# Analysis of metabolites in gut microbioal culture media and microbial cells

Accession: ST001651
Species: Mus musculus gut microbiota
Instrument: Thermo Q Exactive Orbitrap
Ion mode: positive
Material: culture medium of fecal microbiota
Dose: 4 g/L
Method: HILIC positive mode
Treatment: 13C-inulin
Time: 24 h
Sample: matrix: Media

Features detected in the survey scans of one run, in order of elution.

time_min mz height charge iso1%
8.10 228.0318 2.6e6 - -
8.10 286.1140 2.4e6 - -
8.10 316.1058 2.3e6 - -
8.10 355.0717 1.7e6 - -
8.10 112.0760 1.6e6 - -
8.10 301.0592 1.2e6 - -
8.10 219.0978 1.2e6 - -
8.10 269.1619 8.2e5 - -
8.13 254.0879 5.5e6 1 14
8.13 234.0969 3.7e6 - -
8.13 162.0760 3.4e6 - -
8.13 256.0578 2.8e6 - -
8.13 272.0526 2.6e6 - -
8.13 346.1061 1.6e6 - -
8.13 178.0441 1.3e6 - -
8.13 319.0953 9.5e5 - -
8.13 325.1499 8.9e5 - -
8.13 238.0926 7.9e5 - -
8.13 130.0595 7.7e5 - -
8.15 235.0744 6.6e6 1 11
8.15 257.0586 4.5e6 - -
8.15 275.0691 2.0e6 - -
8.15 129.1023 8.7e5 - -
8.15 354.0681 7.8e5 - -
8.17 313.1026 5.0e6 - -
8.17 118.0775 3.0e6 - -
8.17 277.0218 2.9e6 - -
8.17 253.0943 2.6e6 - -
8.17 348.1759 2.5e6 - -
8.17 262.0753 1.4e6 - -
8.17 533.2917 1.2e6 - -
8.17 334.1059 9.3e5 - -
8.20 285.1284 5.1e6 - -
8.20 249.0811 4.7e6 - -
8.20 230.9889 3.0e6 - -
8.20 162.0582 2.7e6 - -
8.20 243.1086 2.4e6 - -
8.20 306.1424 2.2e6 - -
8.20 284.1252 1.3e6 - -
8.20 276.1184 1.3e6 - -
8.20 254.0783 1.2e6 - -
8.22 268.0634 7.5e6 1 13
8.22 387.1866 2.7e6 - -
8.22 417.1972 2.7e6 - -
8.22 248.2151 2.4e6 - -
8.22 267.1180 2.1e6 - -
8.22 309.0670 2.1e6 - -
8.22 539.2927 2.1e6 - -
8.22 120.0842 1.5e6 - -
8.22 210.0757 1.2e6 - -
8.22 291.1006 1.2e6 - -
8.22 271.1400 1.1e6 - -
8.22 287.1344 9.9e5 - -
8.22 500.2278 9.5e5 - -
8.22 205.1456 8.4e5 - -
8.22 260.0075 8.4e5 - -
8.22 68.0783 8.0e5 - -
8.24 246.2084 3.3e6 - -
8.24 310.1139 3.1e6 - -
8.24 253.1290 1.6e6 - -
8.24 303.1292 1.4e6 - -
8.24 211.0712 1.3e6 - -
8.24 247.6575 1.1e6 - -
8.24 249.1077 8.0e5 - -
8.27 117.0661 3.4e6 - -
8.27 106.0687 3.0e6 - -
8.27 341.1556 2.6e6 - -
8.27 274.1040 1.7e6 - -
8.27 259.0917 1.3e6 - -
8.27 281.9262 1.2e6 - -
8.27 213.0156 1.2e6 - -
8.27 208.1184 8.9e5 - -
8.27 444.2442 8.2e5 - -
8.27 134.0448 8.0e5 - -
8.27 279.0610 7.8e5 - -
8.29 182.0447 7.1e6 1 10
8.29 222.1155 6.5e6 - -
8.29 178.0167 5.3e6 - -
8.29 282.0434 4.8e6 - -
8.29 226.1289 4.4e6 - -
8.29 218.1021 4.1e6 - -
8.29 223.1189 4.0e6 - -
8.29 114.0011 3.0e6 - -
8.29 207.1151 2.4e6 - -
8.29 141.9957 2.4e6 - -
8.29 206.1117 2.1e6 - -
8.29 219.1056 2.0e6 - -
8.29 397.1475 1.9e6 - -
8.29 161.0556 1.9e6 - -
8.29 174.1035 1.7e6 - -
8.29 244.2017 1.6e6 - -
8.29 210.0162 1.5e6 - -
8.29 247.2118 1.3e6 - -
8.29 249.2185 1.2e6 - -
8.29 314.1377 1.2e6 - -
8.29 391.0924 1.2e6 - -
8.29 350.1007 1.2e6 - -
8.29 256.0813 1.1e6 - -
8.29 631.2705 1.1e6 - -
8.29 401.1655 1.1e6 - -
8.29 251.1419 1.0e6 - -
8.29 217.1181 9.8e5 - -
8.29 208.0095 9.4e5 - -
8.29 257.1127 9.3e5 - -
8.29 266.1144 9.0e5 - -
8.32 230.1237 3.7e6 - -
8.32 254.0512 3.6e6 - -
8.32 202.0982 3.4e6 - -
8.32 148.0424 2.4e6 - -
8.32 282.1856 2.1e6 - -
8.32 312.1663 1.9e6 - -
8.32 143.0035 1.7e6 - -
8.32 282.0818 1.5e6 - -
8.32 303.0638 1.4e6 - -
8.32 284.9630 1.2e6 - -
8.32 267.0465 1.2e6 - -
8.32 285.1762 1.1e6 - -
8.32 358.0721 1.1e6 - -
8.32 87.0084 9.4e5 - -
8.34 250.0931 5.4e6 1 15
8.34 222.0970 5.4e6 1 19
8.34 286.0478 2.6e6 - -
8.34 296.1510 9.7e5 - -
8.34 174.0322 8.9e5 - -
8.34 248.1126 7.9e5 - -
8.36 161.0372 7.5e6 - -
8.36 344.1446 7.4e6 1 20
8.36 259.0823 3.8e6 - -
8.36 162.0447 3.6e6 - -
8.36 713.0654 3.0e6 - -
8.36 70.5136 3.0e6 - -
8.36 374.1660 2.9e6 - -
8.36 192.0056 2.8e6 - -
8.36 240.0861 1.4e6 - -
8.36 497.0586 1.4e6 - -
8.36 162.0020 1.3e6 - -
8.36 195.0049 1.2e6 - -
8.36 248.0963 1.2e6 - -
8.36 169.0970 1.0e6 - -
8.36 149.0459 1.0e6 - -
8.39 272.1236 6.8e6 - -
8.39 118.1228 6.5e6 - -
8.39 252.0355 4.9e6 - -
8.39 264.0910 4.4e6 - -
8.39 265.0947 4.3e6 - -
8.39 304.1500 3.4e6 - -
8.39 204.0977 2.6e6 - -
8.39 189.0601 2.6e6 - -
8.39 176.0479 2.5e6 - -
8.39 115.0319 2.2e6 - -
8.39 117.0476 2.1e6 - -
8.39 158.0270 2.1e6 - -
8.39 330.1290 1.6e6 - -
8.39 190.0707 1.6e6 - -
8.39 160.0336 1.6e6 - -
8.39 177.0557 1.5e6 - -
8.39 242.1132 1.5e6 - -
8.39 195.0245 1.5e6 - -
8.39 178.0635 1.2e6 - -
8.39 235.0477 1.2e6 - -
8.39 346.1237 1.1e6 - -
8.39 133.0422 1.1e6 - -
8.39 380.0930 1.0e6 - -
8.39 230.0479 9.5e5 - -
8.41 232.1395 5.3e6 - -
8.41 236.0511 4.5e6 - -
8.41 375.2232 4.2e6 - -
8.41 255.1102 2.9e6 - -
8.41 151.1229 1.9e6 - -
8.41 187.0535 1.7e6 - -
8.41 499.0555 1.7e6 - -
8.41 355.0952 1.5e6 - -
8.41 360.0784 1.5e6 - -
8.41 197.0947 1.4e6 - -
8.41 327.1414 1.2e6 - -
8.41 445.1916 1.2e6 - -
8.41 102.0279 1.1e6 - -
8.41 336.0526 1.1e6 - -
8.41 122.0966 9.9e5 - -
8.41 472.2026 9.4e5 - -
8.41 158.0813 9.2e5 - -
8.41 265.1119 8.7e5 - -
8.41 414.2336 7.9e5 - -
8.43 489.2295 7.5e6 1 18
8.43 132.0655 4.7e6 - -
8.43 201.0868 3.8e6 - -
8.43 293.1127 3.0e6 - -
8.43 122.0813 2.8e6 - -
8.43 294.1172 2.8e6 - -
8.43 183.1152 2.5e6 - -
8.43 297.1113 1.9e6 - -
8.43 353.0829 1.7e6 - -
8.43 218.1131 1.7e6 - -
8.43 209.0554 1.6e6 - -
8.43 239.1023 1.5e6 - -
8.43 206.0481 1.4e6 - -
8.43 328.1611 1.2e6 - -
8.43 269.1859 1.2e6 - -
8.43 234.0352 1.1e6 - -
8.43 307.0233 1.0e6 - -
8.43 315.0132 9.9e5 - -
8.43 221.1034 9.8e5 - -
8.43 325.1608 8.7e5 - -
8.43 354.0862 8.0e5 - -
8.46 132.0115 7.1e6 - -
8.46 227.0660 4.2e6 - -
8.46 203.0661 4.1e6 - -
8.46 266.0688 3.5e6 - -
8.46 246.1186 3.1e6 - -
8.46 225.0867 3.1e6 - -
8.46 166.0805 2.3e6 - -
8.46 185.0556 1.8e6 - -
8.46 168.0758 1.7e6 - -
8.46 241.1182 1.5e6 - -
8.46 228.1704 1.5e6 - -
8.46 348.0338 1.4e6 - -
8.46 357.1338 1.4e6 - -
8.46 261.0536 1.4e6 - -
8.46 163.0712 1.4e6 - -
8.46 709.0708 1.3e6 - -
8.46 332.0908 1.3e6 - -
8.46 149.0331 1.3e6 - -
8.46 188.0480 1.2e6 - -
8.46 154.0611 1.1e6 - -
8.46 231.1362 9.6e5 - -
8.46 133.9906 9.5e5 - -
8.46 169.0858 9.2e5 - -
8.46 325.1339 9.0e5 - -
8.46 287.1438 8.8e5 - -
8.48 90.0555 5.4e6 - -
8.48 281.0336 5.0e6 - -
8.48 325.0847 4.5e6 - -
8.48 199.0713 4.2e6 - -
8.48 159.0764 3.7e6 - -
8.48 715.0623 2.3e6 - -
8.48 343.1968 1.9e6 - -
8.48 100.0220 1.8e6 - -
8.48 244.0490 1.7e6 - -
8.48 160.0603 1.4e6 - -
8.48 275.1349 1.4e6 - -
8.48 331.1602 1.4e6 - -
8.48 209.1137 1.2e6 - -
8.48 403.1748 1.1e6 - -
8.48 268.1498 1.0e6 - -
8.48 70.2613 8.9e5 - -
8.51 277.0851 7.1e6 - -
8.51 235.0744 5.8e6 - -
8.51 169.0632 5.7e6 - -
8.51 143.0451 4.5e6 - -
8.51 74.0244 3.5e6 - -
8.51 270.0734 3.3e6 - -
8.51 146.0447 3.1e6 - -
8.51 263.1052 2.9e6 - -
8.51 174.0582 2.8e6 - -
8.51 295.1799 2.8e6 - -
8.51 475.2392 2.2e6 - -
8.51 280.0245 2.0e6 - -
8.51 231.1078 1.9e6 - -
8.51 245.1494 1.6e6 - -
8.51 195.1240 1.5e6 - -
8.51 171.0700 1.5e6 - -
8.51 562.2702 1.5e6 - -
8.51 134.0907 1.5e6 - -
8.51 241.1115 1.4e6 - -
8.51 133.0495 1.4e6 - -
8.51 270.1192 1.3e6 - -
8.51 448.0497 1.2e6 - -
8.51 375.1869 1.2e6 - -
8.51 344.0904 1.2e6 - -
8.51 167.0527 1.1e6 - -
8.51 271.1413 8.7e5 - -
8.53 174.0760 8.2e6 - -
8.53 289.1517 7.9e6 - -
8.53 214.1289 7.5e6 - -
8.53 132.0841 5.3e6 - -
8.53 162.0760 5.1e6 - -
8.53 254.0690 4.8e6 - -
8.53 177.0861 4.8e6 - -
8.53 176.0828 4.4e6 - -
8.53 133.0874 4.4e6 - -
8.53 258.0824 4.1e6 - -
8.53 261.1188 2.9e6 - -
8.53 514.2610 2.8e6 - -
8.53 128.0707 2.7e6 - -
8.53 297.0571 2.4e6 - -
8.53 255.0455 2.3e6 - -
8.53 286.1139 2.1e6 - -
8.53 75.0270 1.9e6 - -
8.53 130.0774 1.7e6 - -
8.53 86.0606 1.6e6 - -
8.53 257.0790 1.5e6 - -
8.53 152.0817 1.2e6 - -
8.53 547.7759 1.2e6 - -
8.53 373.6819 1.1e6 - -
8.53 291.1006 1.1e6 - -
8.53 189.0869 9.3e5 - -
8.53 353.1450 8.9e5 - -
8.55 300.0475 7.8e6 - -
8.55 266.0785 5.3e6 - -
8.55 148.0424 4.2e6 - -
8.55 230.0770 2.7e6 - -
8.55 346.1086 2.1e6 - -
8.55 559.2347 2.1e6 - -
8.55 288.2025 2.0e6 - -
8.55 194.0391 1.9e6 - -
8.55 260.1124 1.7e6 - -
8.55 224.0406 1.7e6 - -
8.55 256.0756 1.5e6 - -
8.55 288.1481 1.3e6 - -
8.55 171.0422 1.2e6 - -
8.55 263.1243 1.2e6 - -
8.55 170.0389 1.1e6 - -
8.55 138.0945 1.0e6 - -
8.55 366.1986 9.9e5 - -
8.58 235.0655 8.0e6 - -
8.58 299.1274 3.7e6 - -
8.58 272.0692 3.7e6 - -
8.58 252.0269 3.3e6 - -
8.58 153.1386 3.2e6 - -
8.58 260.1966 3.2e6 - -
8.58 236.0689 2.9e6 - -
8.58 206.0302 2.9e6 - -
8.58 182.0559 2.6e6 - -
8.58 73.0757 2.4e6 - -
8.58 208.0369 2.3e6 - -
8.58 316.1059 2.0e6 - -
8.58 169.0356 1.8e6 - -
8.58 70.0653 1.7e6 - -
8.58 446.0529 1.7e6 - -
8.58 217.0639 1.3e6 - -
8.58 254.0421 1.0e6 - -
8.58 303.1181 9.9e5 - -
8.60 260.1230 6.7e6 - -
8.60 266.1431 6.6e6 - -
8.60 259.1196 6.3e6 - -
8.60 164.0286 6.0e6 - -
8.60 276.1269 5.5e6 - -
8.60 391.1273 5.4e6 - -
8.60 180.1243 5.2e6 - -
8.60 162.0218 4.8e6 - -
8.60 382.1085 4.0e6 1 23
8.60 179.1210 4.0e6 - -
8.60 206.1021 3.9e6 - -
8.60 250.0199 3.4e6 - -
8.60 351.1148 3.2e6 - -
8.60 327.2045 3.1e6 - -
8.60 116.0894 3.1e6 - -
8.60 711.0683 3.0e6 - -
8.60 326.2013 2.9e6 - -
8.60 114.0827 2.8e6 - -
8.60 178.1176 2.7e6 - -
8.60 248.0585 2.6e6 - -
8.60 325.1979 2.6e6 - -
8.60 290.1441 2.6e6 - -
8.60 272.0333 2.5e6 - -
8.60 152.0566 2.4e6 - -
8.60 193.0818 2.4e6 - -
8.60 202.1087 2.3e6 - -
8.60 314.1742 2.2e6 - -
8.60 296.0358 2.2e6 - -
8.60 220.1189 2.2e6 - -
8.60 294.1556 2.1e6 - -
8.60 328.2080 2.1e6 - -
8.60 224.0319 2.0e6 - -
8.60 490.2133 1.9e6 - -
8.60 369.1763 1.9e6 - -
8.60 72.0725 1.9e6 - -
8.60 444.0557 1.9e6 - -
8.60 403.1818 1.9e6 - -
8.60 104.0329 1.9e6 - -
8.60 167.0707 1.8e6 - -
8.60 203.1120 1.8e6 - -
8.60 334.1062 1.7e6 - -
8.60 222.0250 1.7e6 - -
8.60 717.0585 1.6e6 - -
8.60 221.1226 1.6e6 - -
8.60 246.1332 1.6e6 - -
8.60 462.2186 1.6e6 - -
8.60 503.2123 1.5e6 - -
8.60 226.0474 1.5e6 - -
8.60 103.0296 1.4e6 - -
8.60 181.1277 1.4e6 - -
8.60 384.1158 1.2e6 - -
8.60 383.2029 1.2e6 - -
8.62 242.0423 6.8e6 - -
8.62 163.0599 6.6e6 - -
8.62 329.0907 6.5e6 - -
8.62 305.1910 6.4e6 - -
8.62 256.1304 4.9e6 - -
8.62 117.0927 3.8e6 - -
8.62 334.1602 3.4e6 - -
8.62 306.0749 3.1e6 - -
8.62 304.1878 3.0e6 - -
8.62 122.0272 3.0e6 - -
8.62 306.1946 2.3e6 - -
8.62 220.0813 2.3e6 - -
8.62 200.1024 1.9e6 - -
8.62 248.1237 1.7e6 - -
8.62 340.0464 1.7e6 - -
8.62 463.1417 1.7e6 - -
